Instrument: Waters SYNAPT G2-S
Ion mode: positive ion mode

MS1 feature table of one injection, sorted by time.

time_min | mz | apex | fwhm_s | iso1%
0.38 | 227.8839 | 4.4e2 | 23 | -
0.38 | 131.9511 | 2.5e2 | 20 | -
0.38 | 213.9209 | 1.4e2 | 16 | -
0.43 | 234.8617 | 4.4e2 | 23 | -
0.43 | 246.8909 | 2.9e2 | 20 | -
0.43 | 219.0591 | 2.8e2 | 23 | -
0.51 | 187.1264 | 2.5e2 | 24 | -
0.51 | 319.8523 | 1.8e2 | 20 | -
0.57 | 345.8516 | 3.7e2 | 23 | -
0.70 | 203.2228 | 1.3e3 | 36 | -
0.76 | 203.0531 | 1.1e3 | 13 | -
0.76 | 130.0506 | 6.8e2 | 16 | -
0.76 | 560.9091 | 3.1e2 | 56 | -
0.84 | 480.2730 | 6.6e2 | 20 | -
0.90 | 104.1072 | 1.5e3 | 16 | -
0.90 | 173.0779 | 1.4e3 | 16 | -
0.90 | 157.0433 | 1.1e3 | 16 | -
0.90 | 217.1064 | 1.0e3 | 31 | -
0.90 | 121.0394 | 6.1e2 | 20 | -
0.90 | 180.1053 | 2.7e2 | 20 | -
0.97 | 112.1125 | 1.3e3 | 28 | -
0.97 | 100.9577 | 1.2e3 | 20 | -
0.97 | 354.8677 | 6.0e2 | 20 | -
0.97 | 308.2173 | 5.6e2 | 32 | -
0.97 | 249.0726 | 5.0e2 | 23 | -
0.97 | 178.1225 | 3.0e2 | 83 | -
1.03 | 158.9641 | 1.3e3 | 95 | -
1.03 | 140.9596 | 7.3e2 | 33 | -
1.03 | 179.9093 | 4.5e2 | 23 | -
1.03 | 414.2733 | 1.5e2 | 28 | -
1.09 | 360.8859 | 1.0e3 | 15 | -
1.09 | 369.8344 | 9.7e2 | 48 | -
1.09 | 267.8757 | 9.3e2 | 299 | -
1.09 | 207.9038 | 7.8e2 | 20 | -
1.09 | 337.8620 | 7.0e2 | 35 | -
1.09 | 234.8606 | 5.0e2 | 24 | -
1.09 | 407.0525 | 4.8e2 | 16 | -
1.09 | 397.8276 | 4.3e2 | 23 | -
1.09 | 385.8026 | 3.0e2 | 63 | -
1.09 | 492.7777 | 3.0e2 | 75 | -
1.09 | 395.8255 | 2.0e2 | 36 | -
1.17 | 135.0032 | 9.8e2 | 131 | -
1.17 | 385.0715 | 8.3e2 | 31 | -
1.17 | 239.8754 | 7.5e2 | 67 | -
1.17 | 439.7957 | 3.1e2 | 48 | -
1.17 | 475.8117 | 2.9e2 | 59 | -
1.17 | 434.7788 | 2.7e2 | 24 | -
1.17 | 250.9118 | 2.4e2 | 28 | -
1.17 | 213.8882 | 2.4e2 | 80 | -
1.17 | 230.9260 | 2.1e2 | 52 | -
1.17 | 387.8080 | 2.0e2 | 24 | -
1.22 | 114.9482 | 1.3e3 | 16 | -
1.22 | 234.9497 | 1.2e3 | 28 | -
1.22 | 172.9776 | 9.8e2 | 12 | -
1.22 | 257.8868 | 9.3e2 | 111 | -
1.22 | 302.9362 | 8.4e2 | 36 | -
1.22 | 321.8771 | 8.1e2 | 16 | -
1.22 | 329.8486 | 6.7e2 | 28 | -
1.22 | 215.9026 | 3.5e2 | 23 | -
1.22 | 241.8920 | 3.3e2 | 48 | -
1.22 | 349.8790 | 2.8e2 | 20 | -
1.22 | 437.8233 | 2.6e2 | 56 | -
1.22 | 225.9124 | 2.5e2 | 35 | -
1.22 | 560.2649 | 2.1e2 | 36 | -
1.22 | 445.7947 | 1.9e2 | 33 | -
1.30 | 155.9743 | 1.4e3 | 21 | -
1.30 | 131.9508 | 1.4e3 | 24 | -
1.30 | 157.9755 | 5.2e2 | 16 | -
1.30 | 383.8525 | 4.4e2 | 21 | -
1.30 | 242.8830 | 3.3e2 | 28 | -
1.30 | 187.1280 | 2.9e2 | 48 | -
1.30 | 103.9564 | 2.9e2 | 31 | -
1.30 | 198.8983 | 2.4e2 | 31 | -
1.30 | 413.8178 | 1.9e2 | 24 | -
1.36 | 258.8844 | 3.9e2 | 48 | -
1.36 | 257.1470 | 3.8e2 | 64 | -
1.36 | 310.8717 | 3.3e2 | 84 | -
1.36 | 149.0742 | 2.9e2 | 43 | -
1.36 | 276.9355 | 2.8e2 | 21 | -
1.36 | 412.7993 | 2.7e2 | 39 | -
1.36 | 560.2561 | 1.9e2 | 28 | -
1.44 | 385.8421 | 1.0e3 | 100 | -
1.44 | 275.8905 | 9.3e2 | 63 | -
1.44 | 313.8816 | 8.3e2 | 36 | -
1.44 | 309.8626 | 6.6e2 | 36 | -
1.44 | 362.9257 | 5.8e2 | 56 | -
1.44 | 363.8620 | 4.9e2 | 44 | -
1.44 | 256.9277 | 3.8e2 | 35 | -
1.44 | 258.8932 | 3.5e2 | 28 | -
1.44 | 340.8456 | 2.9e2 | 41 | -
1.44 | 371.8318 | 2.7e2 | 59 | -
1.44 | 554.7445 | 2.7e2 | 44 | -
1.44 | 344.8634 | 2.4e2 | 28 | -
1.50 | 335.8593 | 9.0e2 | 56 | 30
1.50 | 330.8476 | 7.7e2 | 20 | -
1.50 | 217.8601 | 6.8e2 | 108 | -
1.50 | 397.8327 | 3.6e2 | 79 | -
1.50 | 464.7747 | 2.8e2 | 72 | -
1.50 | 353.8327 | 2.6e2 | 69 | -
1.50 | 408.7875 | 2.5e2 | 28 | -
